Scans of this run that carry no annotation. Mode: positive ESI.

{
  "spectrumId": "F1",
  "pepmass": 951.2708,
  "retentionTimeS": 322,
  "mz": [228.9370, 335.7631, 379.2022, 413.7104, 437.1358, 437.1931, 438.1949, 439.1814, 450.7516, 476.7697, 538.1473, 565.7269, 583.0983, 598.8569, 615.1459, 626.9852, 644.7864, 700.3698, 708.1021, 727.3877, 753.7853, 906.3100],
  "intensity": [13, 16, 11, 15, 14, 100, 47, 11, 13, 11, 17, 15, 15, 12, 12, 13, 11, 15, 11, 15, 12, 13]
}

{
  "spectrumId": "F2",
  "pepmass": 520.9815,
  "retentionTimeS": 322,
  "mz": [107.0475, 135.0809, 183.9532, 231.9765, 252.9746, 253.1107, 263.0475, 288.9397, 306.8100, 319.0048, 319.1399, 319.9439, 320.8702, 329.2379, 332.9027, 336.9713, 370.8731, 373.1341, 437.1968, 438.1907, 442.1310, 518.1775],
  "intensity": [33, 22, 29, 24, 27, 24, 21, 21, 26, 29, 21, 23, 32, 20, 27, 34, 37, 21, 100, 36, 21, 14]
}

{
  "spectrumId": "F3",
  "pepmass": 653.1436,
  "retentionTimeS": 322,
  "mz": [191.9998, 209.0440, 225.9445, 226.9478, 243.9368, 269.1511, 281.0875, 289.2882, 304.1211, 324.1764, 372.9073, 375.1244, 422.2266, 436.8321, 437.0734, 437.1317, 437.1951, 438.1962, 439.0771, 439.1939, 565.1281, 597.1194],
  "intensity": [16, 14, 16, 13, 19, 13, 12, 12, 13, 11, 12, 14, 18, 14, 13, 15, 100, 92, 12, 16, 19, 15]
}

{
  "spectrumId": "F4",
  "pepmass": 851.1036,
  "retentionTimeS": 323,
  "mz": [107.9679, 135.0000, 187.0570, 209.0728, 243.9431, 369.7127, 418.7825, 436.4828, 437.1927, 437.2648, 437.6728, 438.1933, 439.2038, 440.3082, 504.0805, 528.1697, 569.0881, 637.7406, 675.9934, 798.7464, 808.0178, 808.0658],
  "intensity": [6, 6, 6, 6, 7, 5, 5, 5, 100, 7, 7, 28, 11, 6, 7, 5, 5, 6, 8, 7, 5, 7]
}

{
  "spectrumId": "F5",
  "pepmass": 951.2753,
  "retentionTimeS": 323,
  "mz": [107.9699, 353.2720, 356.0381, 405.1528, 437.1872, 438.1669, 438.1991, 441.0937, 457.2143, 533.8567, 537.3926, 539.3939, 567.1005, 595.9771, 700.8491, 701.2918, 744.1011, 752.2889, 765.1334, 784.4005, 794.7073, 903.7534],
  "intensity": [38, 27, 40, 34, 100, 40, 52, 30, 38, 28, 50, 27, 37, 34, 37, 32, 36, 26, 29, 29, 27, 37]
}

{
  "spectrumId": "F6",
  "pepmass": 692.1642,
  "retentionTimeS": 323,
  "mz": [135.0069, 283.8773, 288.9228, 290.2402, 298.8752, 301.1746, 329.1079, 356.9023, 379.1479, 385.8194, 390.8278, 401.7708, 408.3278, 419.0392, 420.8659, 434.7921, 437.1857, 437.9560, 438.1956, 540.7583, 545.3685, 556.7871],
  "intensity": [28, 23, 25, 27, 21, 31, 28, 23, 23, 25, 32, 23, 21, 26, 23, 31, 100, 25, 26, 28, 23, 24]
}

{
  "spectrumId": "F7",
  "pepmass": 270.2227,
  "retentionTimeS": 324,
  "mz": [94.9793, 110.8973, 135.0764, 143.0603, 153.0214, 156.1774, 158.1913, 159.1152, 159.1930, 174.9822, 175.0322, 175.9154, 178.9056, 196.8509, 211.1019, 221.1243, 232.9205, 254.2427],
  "intensity": [47, 40, 40, 32, 40, 44, 100, 35, 50, 28, 41, 28, 38, 40, 30, 39, 52, 41]
}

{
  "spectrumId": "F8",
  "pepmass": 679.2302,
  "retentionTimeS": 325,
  "mz": [165.0620, 190.9233, 211.0981, 267.9544, 273.9726, 315.9271, 322.9453, 349.1806, 377.9944, 388.9419, 436.8035, 437.2862, 438.1915, 448.8485, 455.7351, 535.5464, 571.2083, 601.3978, 666.5167, 676.2686, 677.3093, 677.4500],
  "intensity": [62, 59, 65, 58, 48, 52, 70, 52, 50, 56, 64, 56, 76, 61, 58, 50, 55, 59, 65, 59, 64, 100]
}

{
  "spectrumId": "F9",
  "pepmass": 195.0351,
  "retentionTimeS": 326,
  "mz": [95.0504, 105.0208, 118.0774, 121.0284, 122.0353, 138.9521, 149.0590, 156.9636, 167.0721, 181.0793],
  "intensity": [41, 33, 29, 100, 37, 47, 38, 34, 73, 27]
}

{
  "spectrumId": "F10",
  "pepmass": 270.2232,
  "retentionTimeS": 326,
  "mz": [99.9777, 120.9538, 158.1935, 159.1806, 163.9797, 195.0680, 196.0839, 240.0518],
  "intensity": [79, 32, 100, 85, 74, 96, 85, 72]
}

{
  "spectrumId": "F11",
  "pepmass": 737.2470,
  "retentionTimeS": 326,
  "mz": [203.0281, 240.2461, 247.0933, 274.9620, 287.0084, 291.9420, 339.9157, 362.8647, 365.1697, 387.1035, 407.8180, 436.9536, 437.1936, 477.9012, 492.7822, 565.1222, 592.2719, 594.7787, 598.9896, 604.3157, 640.7661, 735.3303],
  "intensity": [41, 41, 61, 70, 45, 46, 63, 59, 29, 38, 68, 59, 73, 100, 50, 34, 55, 32, 41, 68, 55, 30]
}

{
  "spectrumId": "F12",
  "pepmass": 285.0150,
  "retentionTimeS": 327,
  "mz": [116.0596, 128.0636, 129.0719, 141.0705, 152.0629, 153.0705, 164.0688, 165.0693, 166.0768, 167.0817, 169.0636, 181.0663, 182.0745, 183.0784, 193.0638, 195.0797, 197.0971, 209.0587, 210.0680, 221.0612, 223.0764, 238.0580],
  "intensity": [31, 39, 77, 100, 38, 81, 32, 88, 28, 25, 34, 86, 73, 24, 50, 36, 29, 30, 29, 35, 26, 29]
}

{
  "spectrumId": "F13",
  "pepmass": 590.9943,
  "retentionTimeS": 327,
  "mz": [107.9680, 114.0104, 152.1069, 227.0531, 243.3035, 249.0869, 278.7105, 305.1979, 307.0936, 308.1005, 309.0895, 309.0971, 309.1891, 310.1207, 320.9171, 325.1147, 381.0265, 395.0775, 409.1573, 487.3275, 525.3339, 557.3893],
  "intensity": [5, 7, 8, 5, 7, 7, 6, 5, 100, 27, 6, 9, 6, 5, 7, 10, 6, 11, 6, 8, 5, 5]
}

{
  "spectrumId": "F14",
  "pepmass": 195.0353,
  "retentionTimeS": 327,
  "mz": [95.0531, 96.0548, 113.9424, 121.0299, 123.0818, 150.0667, 174.9743, 188.0781],
  "intensity": [32, 23, 30, 100, 26, 32, 26, 3]
}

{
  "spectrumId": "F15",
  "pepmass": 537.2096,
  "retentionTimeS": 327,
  "mz": [121.0654, 133.0716, 153.8621, 175.9128, 206.8688, 233.0238, 234.0823, 250.1749, 251.2040, 253.1394, 255.1480, 256.1026, 261.1533, 276.0488, 332.2245, 334.8488, 338.1859, 341.0173, 354.0286, 392.1161, 452.8337, 520.9320],
  "intensity": [31, 30, 35, 29, 29, 26, 35, 29, 25, 100, 23, 23, 25, 28, 26, 22, 26, 29, 30, 23, 22, 39]
}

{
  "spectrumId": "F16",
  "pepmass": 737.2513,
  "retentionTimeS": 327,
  "mz": [129.9834, 239.1152, 262.8962, 319.9302, 325.0734, 327.9432, 328.8882, 371.2648, 377.8514, 383.9146, 433.0853, 445.2801, 467.2964, 543.1314, 579.5200, 583.1478, 633.7722, 636.4556, 649.9272, 655.5511, 683.5342, 698.4286],
  "intensity": [80, 71, 69, 78, 90, 84, 76, 98, 73, 84, 61, 65, 94, 76, 73, 82, 73, 73, 100, 67, 65, 82]
}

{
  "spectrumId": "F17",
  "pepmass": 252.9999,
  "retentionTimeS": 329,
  "mz": [126.9670, 130.0808, 136.9425, 141.0698, 142.0788, 151.8222, 154.0768, 158.0299, 165.0703, 166.0751, 167.0863, 168.0852, 169.0666, 181.0763, 183.0905, 194.9621, 208.0468, 210.0727, 221.0622, 226.0912, 237.0420, 240.9990],
  "intensity": [25, 36, 25, 100, 26, 31, 59, 31, 89, 49, 23, 23, 33, 33, 29, 24, 26, 25, 24, 22, 33, 41]
}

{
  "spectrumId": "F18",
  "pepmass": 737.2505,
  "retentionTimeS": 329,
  "mz": [197.7874, 208.0985, 210.9245, 243.9432, 261.1370, 266.8705, 270.9763, 337.0372, 347.1750, 351.0201, 366.9398, 368.2258, 379.0668, 379.2140, 394.4720, 412.8650, 470.7787, 542.0182, 565.1592, 614.0460, 628.7460, 735.3918],
  "intensity": [57, 63, 65, 54, 78, 76, 71, 63, 60, 76, 57, 63, 70, 73, 57, 100, 56, 59, 70, 68, 63, 75]
}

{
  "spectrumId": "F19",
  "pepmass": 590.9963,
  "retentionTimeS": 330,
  "mz": [107.9741, 125.0591, 206.9973, 218.2713, 224.9105, 236.9775, 240.1191, 242.1868, 247.8003, 250.0360, 282.8018, 285.0420, 299.0403, 306.3708, 307.0950, 308.0959, 311.7029, 325.0978, 340.0325, 341.0609, 358.0011, 431.9456],
  "intensity": [3, 3, 3, 3, 3, 3, 3, 4, 3, 3, 3, 3, 3, 3, 100, 12, 3, 12, 3, 3, 3, 3]
}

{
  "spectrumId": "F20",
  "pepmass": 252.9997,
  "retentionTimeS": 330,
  "mz": [141.0699, 153.0729, 165.0669, 166.0757, 167.1523, 169.0696, 178.0731, 181.0575, 182.0685, 183.0096, 210.0645, 221.0470, 222.0750, 224.0875, 238.9824],
  "intensity": [72, 100, 70, 98, 26, 83, 91, 96, 61, 76, 87, 59, 61, 78, 65]
}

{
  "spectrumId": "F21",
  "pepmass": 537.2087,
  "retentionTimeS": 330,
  "mz": [130.9994, 165.0515, 194.1292, 204.8952, 222.9033, 242.1713, 251.1040, 251.1545, 251.1766, 253.1377, 254.1503, 254.9410, 282.8688, 301.9107, 306.8553, 308.0418, 322.0477, 331.0352, 336.0731, 353.0139, 402.2177, 420.0374],
  "intensity": [96, 98, 94, 85, 69, 100, 92, 56, 65, 65, 79, 67, 56, 79, 85, 94, 58, 62, 73, 71, 83, 77]
}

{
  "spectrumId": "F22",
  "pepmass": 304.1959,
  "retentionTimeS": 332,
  "mz": [134.9999, 156.1762, 156.9931, 160.0930, 174.9398, 200.8555, 212.2374, 213.2343, 246.0863, 271.1104],
  "intensity": [26, 24, 25, 20, 29, 22, 100, 20, 23, 24]
}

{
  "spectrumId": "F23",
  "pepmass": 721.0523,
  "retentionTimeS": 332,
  "mz": [149.9298, 167.9122, 209.0554, 220.9404, 250.9116, 304.1036, 305.1283, 341.9655, 354.2713, 412.9576, 437.1902, 438.1985, 439.1841, 450.7810, 503.8882, 507.8991, 544.7689, 547.8997, 635.1143, 652.4247, 656.8345, 687.3574],
  "intensity": [23, 30, 31, 19, 26, 26, 19, 18, 27, 19, 100, 53, 23, 23, 27, 22, 21, 18, 23, 21, 18, 19]
}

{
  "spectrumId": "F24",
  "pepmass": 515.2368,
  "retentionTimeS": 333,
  "mz": [112.9354, 133.0278, 143.0179, 172.0980, 199.0152, 205.1004, 209.0873, 231.0681, 273.0640, 276.0452, 285.1195, 343.1225, 356.6544, 358.8604, 374.1346, 393.4805, 400.9177, 428.8780, 438.1895, 477.7264, 493.7805, 507.4557],
  "intensity": [63, 80, 100, 65, 53, 57, 94, 49, 24, 45, 75, 67, 41, 53, 69, 10, 80, 61, 76, 35, 31, 63]
}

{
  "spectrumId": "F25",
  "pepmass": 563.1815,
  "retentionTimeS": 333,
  "mz": [270.9796, 295.1196, 310.9902, 325.1484, 346.9154, 367.0923, 431.1893, 434.9708, 435.2614, 437.9854, 453.2865, 484.4710, 500.7484, 503.0580, 503.3080, 515.2371, 521.9495, 531.9136, 545.4896, 558.9780, 561.3144, 561.3662],
  "intensity": [60, 83, 98, 81, 65, 60, 54, 50, 58, 48, 65, 69, 50, 79, 71, 85, 52, 48, 56, 65, 100, 38]
}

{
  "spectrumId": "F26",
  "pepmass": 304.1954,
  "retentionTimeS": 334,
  "mz": [123.0840, 135.0094, 144.0690, 154.0991, 155.8235, 188.9018, 207.1121, 212.2368, 213.2405, 214.1307, 302.1947, 302.2743],
  "intensity": [41, 30, 30, 25, 22, 28, 29, 100, 20, 8, 28, 23]
}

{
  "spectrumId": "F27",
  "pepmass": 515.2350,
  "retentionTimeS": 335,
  "mz": [115.0198, 133.0600, 143.0140, 184.9996, 200.1682, 200.9094, 205.0436, 228.0678, 252.9907, 262.2189, 296.0128, 314.0126, 315.1952, 324.9907, 339.2076, 356.0535, 370.1380, 402.2061, 451.9657, 481.1695, 499.0043, 511.8052],
  "intensity": [55, 96, 79, 81, 11, 19, 28, 96, 100, 72, 72, 11, 47, 72, 87, 77, 66, 81, 11, 49, 49, 77]
}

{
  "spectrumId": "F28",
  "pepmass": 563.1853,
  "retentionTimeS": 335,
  "mz": [124.0752, 131.0451, 165.0824, 199.0855, 203.0620, 209.1047, 209.9805, 238.0974, 245.8494, 258.0299, 261.1918, 265.1372, 270.9797, 297.9198, 337.1030, 337.1543, 398.3517, 408.2518, 429.8350, 433.2542, 437.1862, 561.3666],
  "intensity": [100, 88, 57, 75, 73, 51, 82, 67, 82, 65, 75, 78, 53, 78, 67, 59, 53, 67, 57, 57, 43, 53]
}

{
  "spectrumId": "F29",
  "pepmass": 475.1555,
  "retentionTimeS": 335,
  "mz": [107.9680, 109.0689, 133.0991, 141.9721, 149.9837, 250.1749, 287.2071, 292.8096, 304.2186, 304.7847, 326.8555, 333.9861, 337.0959, 338.0173, 345.2162, 356.9328, 369.1469, 371.0422, 387.1580, 405.1613, 442.2110, 473.3423],
  "intensity": [98, 18, 100, 80, 84, 62, 57, 51, 39, 30, 33, 61, 48, 28, 48, 51, 46, 71, 82, 33, 90, 41]
}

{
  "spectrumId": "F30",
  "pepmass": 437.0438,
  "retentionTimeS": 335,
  "mz": [98.9177, 107.9658, 112.9671, 134.0720, 151.0726, 195.8384, 203.0760, 207.9118, 220.9081, 259.0282, 273.0968, 275.0936, 305.2503, 306.7299, 335.1909, 344.1481, 363.9151, 391.1506, 393.1410, 403.9320, 411.8909, 419.1855],
  "intensity": [95, 75, 100, 84, 15, 69, 75, 44, 56, 93, 45, 80, 49, 51, 89, 87, 98, 58, 42, 53, 47, 47]
}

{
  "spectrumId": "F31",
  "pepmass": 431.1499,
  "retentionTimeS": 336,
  "mz": [133.0576, 146.9402, 221.0560, 227.9324, 239.1364, 258.1224, 258.1704, 275.1563, 325.8773, 347.1230, 356.8799, 365.1429, 387.1538],
  "intensity": [16, 62, 85, 76, 59, 62, 47, 16, 79, 47, 71, 100, 48]
}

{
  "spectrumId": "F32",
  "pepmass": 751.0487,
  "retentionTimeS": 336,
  "mz": [181.9397, 201.0024, 291.2075, 321.1378, 327.9609, 333.0880, 337.0974, 340.0913, 395.8488, 437.1869, 438.1945, 439.1940, 447.1589, 448.0810, 459.1614, 459.2040, 483.0964, 521.9130, 530.2119, 531.8905, 545.0574, 581.1351],
  "intensity": [30, 27, 25, 23, 38, 33, 27, 28, 31, 100, 31, 39, 26, 37, 28, 23, 25, 28, 25, 27, 24, 30]
}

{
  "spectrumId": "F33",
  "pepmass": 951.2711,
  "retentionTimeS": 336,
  "mz": [139.9117, 270.9795, 330.1993, 343.1409, 365.1044, 403.0085, 431.0776, 435.1688, 437.0528, 437.1235, 437.1906, 438.1269, 438.1836, 440.1956, 523.0549, 537.3954, 563.2823, 620.0973, 641.0321, 645.0192, 751.2305, 774.0228],
  "intensity": [32, 20, 25, 19, 55, 22, 19, 30, 37, 30, 100, 22, 37, 20, 22, 38, 21, 24, 24, 22, 22, 22]
}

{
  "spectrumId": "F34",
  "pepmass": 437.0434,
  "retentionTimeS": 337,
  "mz": [105.0799, 109.1042, 123.9089, 133.0623, 151.0850, 192.9139, 216.9797, 229.1571, 287.8887, 293.0278, 303.1226, 318.1490, 352.3489, 353.1414, 357.1433, 373.1691, 403.8842, 434.2614, 435.2698],
  "intensity": [60, 60, 51, 100, 82, 60, 56, 40, 41, 78, 63, 40, 43, 43, 76, 44, 67, 51, 60]
}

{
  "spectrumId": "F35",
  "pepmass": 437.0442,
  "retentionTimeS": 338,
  "mz": [107.9618, 121.8879, 192.0690, 219.1075, 222.9065, 231.9040, 238.9919, 248.0043, 272.8504, 303.1192, 335.1619, 336.0630, 337.1288, 349.9918, 355.1414, 371.1572, 391.1430],
  "intensity": [89, 63, 91, 57, 70, 96, 67, 67, 22, 91, 100, 78, 74, 74, 59, 43, 39]
}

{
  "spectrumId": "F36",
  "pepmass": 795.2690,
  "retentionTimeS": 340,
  "mz": [135.0073, 158.9644, 159.0071, 318.1345, 328.8516, 363.1598, 395.0927, 450.8277, 454.5499, 476.9609, 501.0466, 511.2060, 536.6886, 555.9796, 583.7526, 614.3169, 617.2505, 626.0935, 645.0291, 685.8819, 764.0492, 793.7032],
  "intensity": [65, 98, 65, 84, 63, 69, 73, 80, 100, 69, 100, 65, 65, 67, 76, 73, 86, 63, 63, 76, 82, 78]
}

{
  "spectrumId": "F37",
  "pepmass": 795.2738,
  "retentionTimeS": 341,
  "mz": [107.9720, 133.9890, 283.8973, 304.1210, 333.9456, 334.8628, 393.2078, 434.9206, 437.2023, 456.8611, 478.7794, 495.7679, 514.2659, 537.3941, 548.3471, 574.1796, 591.3120, 612.4043, 636.7657, 644.7256, 681.7650, 701.9084],
  "intensity": [100, 65, 53, 73, 85, 70, 62, 87, 68, 57, 65, 67, 65, 58, 75, 70, 58, 68, 57, 62, 90, 62]
}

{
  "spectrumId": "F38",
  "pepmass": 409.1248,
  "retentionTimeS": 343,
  "mz": [118.1162, 121.0960, 132.1067, 165.0977, 181.1246, 203.9506, 236.1635, 261.1724, 262.8541, 279.2189, 407.2470],
  "intensity": [63, 65, 100, 38, 57, 8, 45, 20, 85, 38, 77]
}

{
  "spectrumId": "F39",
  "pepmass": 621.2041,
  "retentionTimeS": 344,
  "mz": [172.9818, 175.0349, 195.0929, 225.1811, 241.9301, 241.9642, 245.2351, 257.0845, 285.1365, 292.9357, 322.0589, 363.9078, 368.0198, 368.8985, 371.2378, 376.8499, 409.1371, 437.1822, 446.1119, 579.3186, 596.9232],
  "intensity": [46, 100, 59, 8, 56, 39, 26, 74, 75, 56, 8, 21, 54, 49, 49, 56, 67, 36, 33, 48, 8]
}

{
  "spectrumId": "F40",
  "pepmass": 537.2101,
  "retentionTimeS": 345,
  "mz": [162.0129, 177.0656, 183.0072, 215.9988, 223.1414, 231.0834, 256.9282, 263.0931, 274.0616, 287.0014, 306.1414, 309.1190, 342.4043, 344.1152, 345.1867, 353.1228, 383.0493, 401.9868, 410.0233, 447.3950, 534.3496, 535.2886],
  "intensity": [26, 100, 75, 56, 42, 47, 25, 58, 75, 46, 51, 82, 9, 67, 61, 23, 49, 54, 72, 19, 54, 53]
}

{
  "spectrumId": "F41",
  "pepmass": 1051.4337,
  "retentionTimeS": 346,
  "mz": [180.9025, 218.9372, 443.4257, 494.8739, 533.8988, 537.3027, 537.3965, 538.4005, 542.7927, 549.0659, 557.7792, 578.7631, 675.0063, 701.0082, 715.9363, 732.1254, 769.5063, 801.9400, 827.7264, 834.0026, 1022.6649, 1048.4690],
  "intensity": [23, 20, 24, 23, 19, 20, 100, 50, 22, 25, 27, 31, 19, 21, 19, 19, 28, 30, 20, 26, 26, 23]
}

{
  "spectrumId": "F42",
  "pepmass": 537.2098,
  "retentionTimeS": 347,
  "mz": [98.9356, 110.9791, 215.1864, 221.0917, 276.0454, 283.9447, 293.0822, 301.8800, 324.3990, 334.8997, 337.0156, 337.1106, 343.1288, 352.2557, 353.0181, 355.1416, 357.1435, 369.2082, 391.2730, 397.2244, 401.2169, 531.6386],
  "intensity": [56, 100, 79, 61, 74, 65, 63, 58, 89, 77, 56, 65, 79, 70, 58, 72, 61, 54, 61, 65, 72, 93]
}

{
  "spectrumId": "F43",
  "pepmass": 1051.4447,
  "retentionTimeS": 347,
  "mz": [319.0479, 323.1170, 323.1492, 339.7541, 343.1284, 422.3540, 441.9182, 497.8802, 512.3503, 537.3903, 537.4918, 538.2350, 538.3932, 539.3852, 570.9611, 572.7887, 820.9265, 870.9291, 915.7064, 919.8849, 958.6645, 1010.6647],
  "intensity": [15, 16, 17, 17, 14, 14, 18, 14, 17, 100, 13, 16, 29, 32, 16, 15, 18, 15, 18, 14, 18, 17]
}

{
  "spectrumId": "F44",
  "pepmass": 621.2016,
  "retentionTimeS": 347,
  "mz": [107.9680, 135.0002, 136.9333, 217.1176, 226.9511, 241.8094, 264.8813, 286.8935, 289.0348, 289.1431, 294.2145, 304.9620, 400.8503, 427.1243, 434.8009, 493.2061, 537.3887, 573.1794, 577.3372, 580.3298, 619.2952, 619.4191],
  "intensity": [53, 78, 85, 75, 55, 55, 78, 56, 49, 56, 78, 84, 73, 82, 60, 60, 56, 100, 55, 65, 58, 49]
}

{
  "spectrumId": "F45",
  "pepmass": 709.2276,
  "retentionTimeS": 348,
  "mz": [107.9680, 132.9866, 289.1634, 300.0432, 315.0151, 324.8437, 373.8885, 379.8618, 401.8750, 431.8801, 446.9321, 469.7519, 482.2180, 521.7589, 524.0299, 537.3765, 543.8922, 559.3408, 623.0304, 625.0240, 627.0359, 707.4597],
  "intensity": [77, 56, 80, 48, 62, 48, 45, 56, 64, 83, 64, 52, 67, 47, 65, 48, 62, 55, 44, 47, 52, 100]
}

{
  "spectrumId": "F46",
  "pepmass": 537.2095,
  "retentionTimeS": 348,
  "mz": [135.0070, 217.1146, 230.9986, 233.0814, 246.1741, 254.9762, 262.8993, 269.1356, 269.2166, 289.1531, 341.0171, 370.1992, 382.0449, 387.8984, 401.0574, 412.2588, 437.7940, 472.1704, 515.3774, 530.8448, 534.3218, 534.3678],
  "intensity": [81, 69, 64, 60, 50, 47, 60, 79, 59, 50, 57, 48, 48, 74, 100, 66, 84, 69, 76, 62, 59, 53]
}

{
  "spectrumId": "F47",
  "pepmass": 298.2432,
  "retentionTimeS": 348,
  "mz": [158.1936, 170.0157, 174.8637, 181.8217, 186.2180, 189.0085, 220.8077, 229.0095, 247.9008],
  "intensity": [49, 80, 89, 48, 100, 60, 7, 55, 56]
}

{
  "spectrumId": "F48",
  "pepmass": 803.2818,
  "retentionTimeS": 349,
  "mz": [135.0024, 164.9188, 289.0854, 289.1442, 294.8736, 327.9395, 331.1623, 419.2999, 448.8737, 467.9762, 483.5605, 521.7042, 529.6945, 537.3942, 537.4608, 538.3988, 539.3994, 558.7571, 618.5474, 623.5072, 720.3629, 770.4449],
  "intensity": [6, 8, 8, 7, 9, 8, 7, 7, 7, 9, 8, 8, 7, 100, 9, 15, 17, 7, 8, 8, 7, 7]
}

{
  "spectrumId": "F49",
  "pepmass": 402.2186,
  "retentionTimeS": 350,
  "mz": [121.1004, 122.9052, 123.1171, 126.0203, 208.1388, 210.9131, 232.9934, 259.1437, 269.2428, 282.9498, 283.2615, 283.8373, 284.1593, 284.1862, 284.2285, 284.2619, 285.0659, 285.2676, 297.2983, 319.1296, 338.0759, 343.1338],
  "intensity": [3, 6, 8, 12, 9, 10, 9, 7, 6, 13, 100, 5, 4, 5, 8, 29, 4, 5, 8, 9, 4, 8]
}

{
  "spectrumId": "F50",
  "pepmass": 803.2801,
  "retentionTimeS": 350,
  "mz": [107.9701, 128.9642, 207.0577, 209.0788, 252.9875, 290.9157, 357.1359, 362.9213, 426.8076, 452.3254, 482.0256, 488.1185, 488.7695, 509.2644, 537.3947, 538.3981, 539.3575, 539.3945, 558.7996, 585.0042, 599.5397, 613.7308],
  "intensity": [14, 14, 11, 17, 17, 18, 11, 13, 13, 11, 12, 13, 11, 10, 100, 33, 15, 14, 12, 13, 11, 16]
}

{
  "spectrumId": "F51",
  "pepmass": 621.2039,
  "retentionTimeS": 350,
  "mz": [140.9519, 158.9646, 161.0213, 213.8163, 240.1009, 286.8935, 303.8716, 340.7122, 357.1773, 362.0233, 366.8485, 382.1461, 388.8830, 401.8789, 408.2921, 411.8630, 460.7868, 469.0446, 537.3810, 538.4058, 555.1402, 579.3138],
  "intensity": [90, 98, 86, 66, 100, 86, 82, 72, 74, 62, 84, 64, 60, 80, 96, 66, 68, 62, 82, 68, 74, 76]
}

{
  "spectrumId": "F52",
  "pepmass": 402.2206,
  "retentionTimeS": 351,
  "mz": [97.0677, 119.0828, 137.0940, 143.1245, 146.9523, 171.1568, 216.8712, 239.2596, 269.1219, 269.2427, 272.2982, 282.9627, 283.2626, 284.2673, 285.2674, 285.3145, 318.2163, 332.9065, 340.3080],
  "intensity": [12, 8, 8, 8, 10, 10, 8, 12, 6, 10, 9, 9, 100, 30, 9, 5, 10, 12, 7]
}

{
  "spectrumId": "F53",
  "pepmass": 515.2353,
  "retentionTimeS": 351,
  "mz": [115.0240, 143.0191, 144.0188, 162.0305, 229.1359, 252.1334, 259.2878, 276.2238, 317.2159, 320.1400, 342.7061, 357.1320, 394.2705, 419.1734, 429.2326, 436.3375, 445.4771, 464.1091, 474.2354, 478.2791, 512.2823, 512.3138],
  "intensity": [100, 27, 36, 69, 47, 46, 11, 5, 40, 37, 10, 52, 5, 33, 33, 14, 5, 5, 33, 70, 22, 44]
}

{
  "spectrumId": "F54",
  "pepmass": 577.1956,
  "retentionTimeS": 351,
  "mz": [115.9952, 149.0224, 150.0275, 151.0336, 158.9620, 273.1627, 278.8664, 286.9843, 290.1556, 294.8598, 321.1771, 324.1873, 341.8629, 404.7926, 460.2539, 496.1184, 501.9968, 539.1400, 540.3977, 575.3300, 575.4111, 575.4445],
  "intensity": [75, 100, 43, 60, 41, 36, 46, 40, 36, 49, 53, 52, 43, 45, 36, 40, 48, 47, 51, 52, 36, 57]
}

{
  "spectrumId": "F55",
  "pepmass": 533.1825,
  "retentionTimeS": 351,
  "mz": [109.1042, 143.0150, 144.0188, 160.0403, 170.1947, 192.9387, 208.0612, 263.0670, 306.7056, 317.8969, 335.1290, 354.8263, 356.7033, 375.1786, 375.9847, 380.1370, 419.1652, 438.3895, 460.0106, 517.2495],
  "intensity": [88, 93, 90, 95, 83, 93, 12, 83, 41, 71, 66, 56, 88, 68, 100, 24, 76, 85, 12, 100]
}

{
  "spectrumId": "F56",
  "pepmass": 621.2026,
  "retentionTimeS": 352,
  "mz": [107.9638, 115.0774, 133.9845, 216.9327, 242.9619, 244.8019, 247.9477, 272.8667, 275.1597, 284.8776, 290.9427, 306.9217, 307.1554, 330.0186, 357.1508, 409.1408, 437.2859, 528.2066, 529.1310, 537.4084, 600.3145, 619.4006],
  "intensity": [92, 100, 77, 79, 87, 62, 75, 73, 83, 69, 69, 71, 75, 98, 85, 92, 77, 65, 77, 73, 71, 85]
}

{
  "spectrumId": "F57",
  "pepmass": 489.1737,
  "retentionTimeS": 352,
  "mz": [135.0069, 192.9469, 216.9912, 222.1403, 251.1230, 292.9898, 303.1882, 347.2342, 347.3863, 352.3225, 383.1579, 385.2450, 399.1420, 401.1766, 402.1898, 406.6766, 407.1423, 408.7542, 419.1487, 419.1807, 482.1955, 487.3576],
  "intensity": [39, 38, 38, 36, 48, 47, 48, 45, 71, 47, 95, 39, 38, 44, 40, 52, 48, 56, 41, 100, 39, 52]
}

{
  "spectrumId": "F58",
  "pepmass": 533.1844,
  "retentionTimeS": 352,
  "mz": [107.9658, 109.0293, 120.9973, 203.8893, 224.1412, 247.2023, 250.1368, 256.9023, 318.7880, 332.1406, 357.1355, 371.1454, 394.1911, 399.1541, 422.8149, 424.1878, 446.2669, 478.2223, 487.3180, 523.9564, 525.2191, 531.3351],
  "intensity": [78, 64, 87, 11, 60, 73, 87, 38, 82, 60, 82, 84, 69, 67, 51, 93, 100, 36, 62, 60, 16, 38]
}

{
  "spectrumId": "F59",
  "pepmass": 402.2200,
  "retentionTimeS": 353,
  "mz": [107.0496, 107.9720, 115.0774, 150.0981, 168.1496, 188.1201, 194.9565, 222.2471, 228.9671, 233.0356, 236.9623, 283.2594, 284.2731, 285.2620, 303.1917, 339.8197, 384.3626],
  "intensity": [9, 37, 35, 25, 34, 51, 20, 26, 22, 20, 29, 100, 31, 24, 34, 17, 21]
}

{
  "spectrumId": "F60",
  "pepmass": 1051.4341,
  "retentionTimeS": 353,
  "mz": [128.9528, 130.0535, 148.9543, 187.0516, 226.9478, 259.1114, 274.0283, 300.8708, 394.1478, 397.0137, 398.2401, 398.9752, 424.0403, 493.3072, 505.2520, 535.4405, 537.3984, 538.3959, 539.3790, 539.4136, 541.2907, 1001.7869],
  "intensity": [25, 22, 28, 21, 18, 18, 21, 16, 22, 16, 22, 16, 17, 16, 25, 18, 100, 45, 16, 23, 16, 22]
}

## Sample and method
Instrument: maXis
Run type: standard
Material: N-methyl-metacryloyl-lupinine
Extract: methanol
Method: Bruker maXis qTOF, C18, positive ESI, data-dependent MS/MS
Data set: Pretwick Phytochemical Library (NIH)
